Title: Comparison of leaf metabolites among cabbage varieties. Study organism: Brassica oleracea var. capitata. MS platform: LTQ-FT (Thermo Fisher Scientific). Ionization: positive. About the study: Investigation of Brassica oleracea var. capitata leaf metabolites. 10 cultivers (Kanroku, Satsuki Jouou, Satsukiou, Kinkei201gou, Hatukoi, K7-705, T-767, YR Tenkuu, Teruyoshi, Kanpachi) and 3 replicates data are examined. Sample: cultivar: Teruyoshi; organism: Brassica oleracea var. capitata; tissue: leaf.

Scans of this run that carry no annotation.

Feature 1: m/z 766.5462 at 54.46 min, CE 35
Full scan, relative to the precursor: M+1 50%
very strong (over 70%)	587.3417
medium (10 to 30%)	541.3295,654.1884,731.4114,748.4522
weak (up to 10%)	227.1562,385.3298,405.7401,497.1368,553.6993,569.5272,625.2324,626.4755,637.4304,652.5632,655.5543,707.4822,750.0219

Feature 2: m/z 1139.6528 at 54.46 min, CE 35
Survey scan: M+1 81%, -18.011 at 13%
very strong (over 70%)	1081.5645
strong (30 to 70%)	1121.5909

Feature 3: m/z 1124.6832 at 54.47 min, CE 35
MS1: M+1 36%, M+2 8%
very strong (over 70%)	1065.6687,1066.6588
medium (10 to 30%)	1105.6709,1106.6763
weak (up to 10%)	994.6299,995.6597

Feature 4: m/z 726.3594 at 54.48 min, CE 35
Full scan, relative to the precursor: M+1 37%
very strong (over 70%)	609.2782
medium (10 to 30%)	463.3313,475.6871,513.6538,613.2551,614.2700,707.8221
weak (up to 10%)	457.4843,472.1257,475.0511,527.3560,579.6820,582.6511,608.1431,611.7966,625.3670,679.4326,710.6871

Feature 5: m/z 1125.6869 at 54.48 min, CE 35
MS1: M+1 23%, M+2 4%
very strong (over 70%)	1066.7522,1067.6400
medium (10 to 30%)	1066.1288,1106.6067,1107.6448
weak (up to 10%)	995.6401,996.6428,1097.7639

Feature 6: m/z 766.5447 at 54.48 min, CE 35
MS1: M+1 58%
very strong (over 70%)	587.5006
medium (10 to 30%)	335.4104,371.2643,541.2438,548.1904,549.1466,654.3087,656.5017,720.3575,748.3329,749.3687
weak (up to 10%)	526.0817,567.5494,569.5855,610.7089,637.6441,649.4238,739.5192

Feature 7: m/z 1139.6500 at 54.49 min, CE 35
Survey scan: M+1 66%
very strong (over 70%)	1081.6384
strong (30 to 70%)	1121.5972
medium (10 to 30%)	1081.0299
weak (up to 10%)	1010.3903

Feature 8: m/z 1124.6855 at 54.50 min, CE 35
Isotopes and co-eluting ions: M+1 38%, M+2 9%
very strong (over 70%)	1065.6335,1066.6094
medium (10 to 30%)	1105.6155,1106.6245
weak (up to 10%)	994.5988,995.7039

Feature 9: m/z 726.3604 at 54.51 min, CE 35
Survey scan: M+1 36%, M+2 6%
very strong (over 70%)	609.2587
medium (10 to 30%)	613.4445,694.7176,707.3978
weak (up to 10%)	302.0658,369.4187,389.3246,473.2466,475.1440,614.1520,679.5435,708.5232

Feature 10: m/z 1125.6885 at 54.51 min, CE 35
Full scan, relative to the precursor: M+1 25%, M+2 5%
very strong (over 70%)	1066.7534,1067.6276
medium (10 to 30%)	1066.1519,1106.6780,1107.6873
weak (up to 10%)	995.7026,996.6729,1038.6434,1096.6661

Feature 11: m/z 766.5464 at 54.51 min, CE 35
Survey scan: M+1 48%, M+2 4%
very strong (over 70%)	587.4956
medium (10 to 30%)	569.2706,653.5860,654.3871,731.3891,747.7961,748.5596
weak (up to 10%)	272.2242,349.2664,512.8485,541.3167,598.2753,649.2362,652.6655,655.4750,656.4260,739.5593,743.4654

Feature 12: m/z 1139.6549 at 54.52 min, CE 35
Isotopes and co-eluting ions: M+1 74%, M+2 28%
very strong (over 70%)	1081.5223
strong (30 to 70%)	1121.5869

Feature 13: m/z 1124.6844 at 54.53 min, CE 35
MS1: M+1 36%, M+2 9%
very strong (over 70%)	1066.6888
strong (30 to 70%)	1065.8025
medium (10 to 30%)	1105.8099,1106.6849
weak (up to 10%)	995.6670,1096.6475

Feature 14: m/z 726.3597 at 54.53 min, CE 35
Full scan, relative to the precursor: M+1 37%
very strong (over 70%)	609.4911
strong (30 to 70%)	613.2586
medium (10 to 30%)	374.1623,595.4538,614.3144,622.5551,707.5342,708.6584
weak (up to 10%)	276.2503,426.0369,469.3178,507.1780,518.2665,597.4715,608.8207,658.4879,679.2994

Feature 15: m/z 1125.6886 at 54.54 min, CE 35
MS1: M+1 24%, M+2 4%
very strong (over 70%)	1066.5610,1067.6490
medium (10 to 30%)	1106.5872,1107.6674
weak (up to 10%)	995.6260,996.6150,1039.7203,1096.6622

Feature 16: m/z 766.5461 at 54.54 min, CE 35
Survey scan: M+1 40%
very strong (over 70%)	587.5001
medium (10 to 30%)	654.4106,656.3685,731.4543
weak (up to 10%)	335.2004,443.9358,473.2795,513.3837,541.4219,557.5678,569.5067,627.6190,649.3777,668.5608,735.1080,748.6729,749.3810

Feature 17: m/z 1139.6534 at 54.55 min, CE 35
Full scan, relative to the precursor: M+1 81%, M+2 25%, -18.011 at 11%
very strong (over 70%)	1081.5620
strong (30 to 70%)	1121.5963

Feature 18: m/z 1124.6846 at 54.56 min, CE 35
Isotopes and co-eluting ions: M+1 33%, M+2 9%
very strong (over 70%)	1065.6614,1066.6482
medium (10 to 30%)	1105.6642,1106.6682
weak (up to 10%)	994.5262,995.5641,1038.6871

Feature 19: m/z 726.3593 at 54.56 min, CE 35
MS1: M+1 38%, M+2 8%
very strong (over 70%)	609.2653
medium (10 to 30%)	244.2308,587.4882,608.2892,613.5459,640.4354,679.9389,682.5505,694.8135
weak (up to 10%)	280.2847,353.1586,443.2086,556.5723,568.5203,614.6683,627.7044,628.4597,708.9733

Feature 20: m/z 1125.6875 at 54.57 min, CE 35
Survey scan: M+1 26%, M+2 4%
very strong (over 70%)	1066.6147
strong (30 to 70%)	1067.6315
medium (10 to 30%)	1106.6216,1107.6577
weak (up to 10%)	995.6819,996.6345

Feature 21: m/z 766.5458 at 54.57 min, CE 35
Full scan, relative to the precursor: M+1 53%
very strong (over 70%)	587.3887
medium (10 to 30%)	654.4854,656.3530
weak (up to 10%)	309.1518,464.9969,514.5164,539.2420,569.6060,692.1192,731.3798,738.4594,739.3460,748.3452,749.4345

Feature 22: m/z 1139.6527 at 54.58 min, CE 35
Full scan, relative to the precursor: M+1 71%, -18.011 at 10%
very strong (over 70%)	1081.5852
strong (30 to 70%)	1121.5981

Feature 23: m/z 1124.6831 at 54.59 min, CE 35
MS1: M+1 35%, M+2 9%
very strong (over 70%)	1065.6752,1066.6503
medium (10 to 30%)	1105.6567,1106.7324
weak (up to 10%)	994.5397,995.6761,1038.6958,1096.6240

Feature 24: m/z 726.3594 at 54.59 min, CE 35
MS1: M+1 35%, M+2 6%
very strong (over 70%)	609.3546
medium (10 to 30%)	614.3976,637.4252
weak (up to 10%)	309.2440,313.3469,363.1093,597.6352,608.3694,613.2752,640.2202,707.4969,708.5069

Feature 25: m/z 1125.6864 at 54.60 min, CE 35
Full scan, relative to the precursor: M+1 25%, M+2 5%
very strong (over 70%)	1067.6504
strong (30 to 70%)	1066.6066
medium (10 to 30%)	1106.6410,1107.6736
weak (up to 10%)	995.7445,996.7467

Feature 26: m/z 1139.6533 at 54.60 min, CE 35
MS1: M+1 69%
very strong (over 70%)	1081.5938
strong (30 to 70%)	1121.6460

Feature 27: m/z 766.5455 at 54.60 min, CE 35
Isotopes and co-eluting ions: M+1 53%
very strong (over 70%)	587.4923
medium (10 to 30%)	446.2674,569.5114,654.4645,731.3804,749.0167
weak (up to 10%)	307.1491,443.2753,472.8958,489.3603,495.0596,540.4688,609.3525,637.2376,655.9245,656.5981,734.0612,735.3838

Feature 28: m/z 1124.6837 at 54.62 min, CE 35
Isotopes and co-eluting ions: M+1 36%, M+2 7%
very strong (over 70%)	1065.6653,1066.6189
medium (10 to 30%)	1105.6936,1106.6742
weak (up to 10%)	994.6118,995.7224

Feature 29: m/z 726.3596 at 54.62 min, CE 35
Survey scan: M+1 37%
very strong (over 70%)	609.4286
strong (30 to 70%)	608.7398
medium (10 to 30%)	475.4708,613.6188,707.5070
weak (up to 10%)	241.0645,284.3072,428.8983,467.2897,485.2224,555.3148,583.7289,612.5187,639.5540,666.5545,680.1420,708.5110,710.6472

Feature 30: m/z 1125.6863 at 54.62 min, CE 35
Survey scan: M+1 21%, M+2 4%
very strong (over 70%)	1066.6719
strong (30 to 70%)	1067.6310
medium (10 to 30%)	1065.9586,1106.6670,1107.6560
weak (up to 10%)	995.6979,996.6431,1096.6318
